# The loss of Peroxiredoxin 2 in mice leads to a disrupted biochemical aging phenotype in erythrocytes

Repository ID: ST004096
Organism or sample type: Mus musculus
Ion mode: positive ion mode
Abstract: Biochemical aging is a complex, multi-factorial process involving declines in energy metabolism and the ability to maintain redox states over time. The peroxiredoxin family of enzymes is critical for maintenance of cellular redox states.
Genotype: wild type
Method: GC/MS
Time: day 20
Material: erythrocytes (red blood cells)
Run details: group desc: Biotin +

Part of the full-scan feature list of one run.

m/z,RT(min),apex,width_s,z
177.1,6.20,7.5e5,1,-
165.0,6.20,7.1e5,1,-
267.1,6.20,6.0e5,1,-
70.1,6.20,5.8e5,1,-
57.0,6.20,5.7e5,1,-
118.2,6.20,5.6e5,1,-
167.0,6.20,5.6e5,1,1
163.1,6.20,5.5e5,1,1
281.9,6.20,5.0e5,2,-
130.4,6.20,4.9e5,2,-
122.9,6.20,4.9e5,1,1
58.1,6.20,4.8e5,1,-
311.1,6.20,4.7e5,1,-
223.2,6.20,4.7e5,1,-
120.0,6.20,4.4e5,1,-
253.1,6.20,4.0e5,1,-
65.1,6.20,4.0e5,1,-
145.1,6.20,4.0e5,1,-
107.0,6.20,3.9e5,1,1
89.1,6.20,3.8e5,1,-
87.1,6.20,3.7e5,1,-
55.1,6.20,3.5e5,2,-
255.0,6.20,3.5e5,1,-
222.2,6.20,3.4e5,1,-
197.0,6.20,3.3e5,1,1
104.0,6.20,3.2e5,1,-
78.1,6.20,3.2e5,1,-
204.1,6.20,2.9e5,2,-
178.1,6.20,2.9e5,1,-
268.2,6.20,2.8e5,1,-
56.1,6.20,2.8e5,1,-
150.2,6.20,2.8e5,2,-
131.1,6.20,2.5e6,1,-
293.0,6.20,7.2e5,1,-
204.7,6.20,5.2e5,1,-
116.1,6.20,4.8e5,1,-
281.3,6.20,4.2e5,1,-
114.2,6.20,3.0e5,2,-
291.7,6.20,2.9e5,1,-
66.0,6.20,2.7e5,1,-
71.7,6.21,6.1e5,2,-
146.0,6.21,2.8e5,2,-
127.1,6.23,5.4e5,1,-
69.0,6.23,2.9e5,2,-
72.1,6.23,2.7e5,2,-
170.2,6.24,3.5e5,2,-
73.0,6.41,1.6e6,1,1
77.0,6.41,2.7e5,2,-
142.1,6.44,6.8e5,1,1
112.1,6.46,1.3e6,1,1
224.2,6.46,4.8e5,1,1
56.2,6.46,4.7e5,1,-
98.1,6.46,3.1e5,1,-
147.1,6.54,6.2e5,12,-
72.3,6.54,3.1e5,2,-
282.2,6.54,3.1e5,1,1
73.0,6.76,2.5e6,1,1
207.1,6.76,1.5e6,3,1
295.2,6.76,3.4e5,1,1
72.3,6.76,3.8e5,2,-
205.1,6.91,2.9e5,2,-
73.0,6.91,2.5e6,1,1
204.2,6.91,1.6e6,1,1
218.1,6.91,1.0e6,1,1
100.1,6.91,3.2e5,1,-
241.1,6.92,1.8e6,1,1
256.2,6.92,4.9e5,1,1
72.1,7.04,3.2e5,2,-
112.1,7.10,6.4e5,1,1
77.1,7.10,2.9e5,1,-
73.0,7.11,1.0e6,2,-
218.2,7.11,3.9e5,1,-
219.2,7.11,3.2e5,1,1
86.2,7.12,4.5e5,1,1
147.2,7.33,2.9e5,2,-
126.2,7.41,8.4e5,1,1
92.1,7.83,3.1e6,1,1
190.3,7.83,8.6e5,1,-
90.3,7.83,5.4e5,1,-
57.1,7.83,4.9e5,1,-
91.1,7.84,3.1e6,1,-
147.1,7.84,6.9e5,3,1
281.1,7.84,6.8e5,1,-
105.1,7.84,3.9e5,1,-
65.1,7.84,2.8e5,1,-
78.1,7.84,2.6e5,1,-
73.0,7.84,1.5e6,1,1
207.1,7.84,4.9e5,35,-
77.1,7.84,2.8e5,2,-
73.0,7.89,1.0e6,2,1
147.1,7.89,6.0e5,2,-
196.1,8.08,7.4e6,1,1
73.1,8.08,3.2e6,1,1
147.1,8.08,8.1e5,1,1
72.3,8.08,4.9e5,1,-
77.0,8.08,4.1e5,2,-
270.2,8.08,3.4e5,1,1
194.2,8.08,3.3e5,1,-
232.1,8.12,5.0e5,1,1
156.1,8.16,3.6e6,1,1
